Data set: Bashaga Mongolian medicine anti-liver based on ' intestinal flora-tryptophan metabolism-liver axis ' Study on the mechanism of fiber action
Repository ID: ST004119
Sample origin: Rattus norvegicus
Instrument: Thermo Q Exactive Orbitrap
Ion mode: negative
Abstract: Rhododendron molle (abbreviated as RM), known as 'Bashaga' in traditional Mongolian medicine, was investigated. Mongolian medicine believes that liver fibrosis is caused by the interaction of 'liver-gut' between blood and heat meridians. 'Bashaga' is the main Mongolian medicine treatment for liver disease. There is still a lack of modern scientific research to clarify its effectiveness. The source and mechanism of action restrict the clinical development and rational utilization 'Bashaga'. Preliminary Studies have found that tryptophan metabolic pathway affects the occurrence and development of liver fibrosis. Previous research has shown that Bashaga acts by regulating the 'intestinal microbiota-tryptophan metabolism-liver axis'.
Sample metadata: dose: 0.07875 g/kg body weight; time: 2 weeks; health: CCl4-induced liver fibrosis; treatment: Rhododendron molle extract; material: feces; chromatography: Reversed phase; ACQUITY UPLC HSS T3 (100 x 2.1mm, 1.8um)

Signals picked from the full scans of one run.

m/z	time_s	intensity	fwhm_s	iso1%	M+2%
294.8799	70	1.7e5	10	-	-
136.9390	70	1.7e5	10	-	-
314.8613	70	1.7e5	10	-	-
428.8412	70	1.6e5	11	-	-
443.9097	70	1.6e5	6	-	-
293.9042	70	1.5e5	10	-	-
251.9251	70	1.5e5	8	-	-
435.8831	70	1.4e5	8	-	-
422.8860	70	1.4e5	8	-	-
280.9050	70	1.4e5	8	-	-
197.8891	70	1.3e5	11	-	-
332.9382	70	1.3e5	10	-	-
292.9296	70	1.3e5	10	-	-
300.8813	70	1.3e5	8	-	-
361.8917	70	1.3e5	8	-	-
294.8929	70	1.2e5	10	-	-
322.9412	70	1.2e5	10	-	-
436.8972	70	1.2e5	8	-	-
131.9778	70	1.1e5	17	-	-
120.9536	70	8.3e4	8	-	-
266.8849	70	4.4e4	8	-	-
276.9139	72	2.4e5	13	-	-
270.9433	72	2.3e5	10	-	-
156.9619	72	1.9e5	13	-	-
380.9264	72	1.4e5	8	-	-
280.9127	72	1.3e5	8	-	-
186.9727	72	1.0e5	15	-	-
286.9212	72	9.0e4	10	-	-
317.9170	72	8.8e4	10	-	-
304.8711	72	4.5e4	15	-	-
470.9040	74	2.5e5	13	-	-
454.9269	74	1.7e5	8	-	-
426.9322	74	1.4e5	8	-	-
427.9329	74	9.0e4	8	-	-
199.8987	74	7.8e4	15	-	-
172.9396	74	7.4e4	21	-	-
142.9825	74	3.0e4	15	-	-
173.9254	76	4.4e5	11	-	-
373.0589	76	4.2e5	9	-	-
129.9352	76	3.3e5	9	-	-
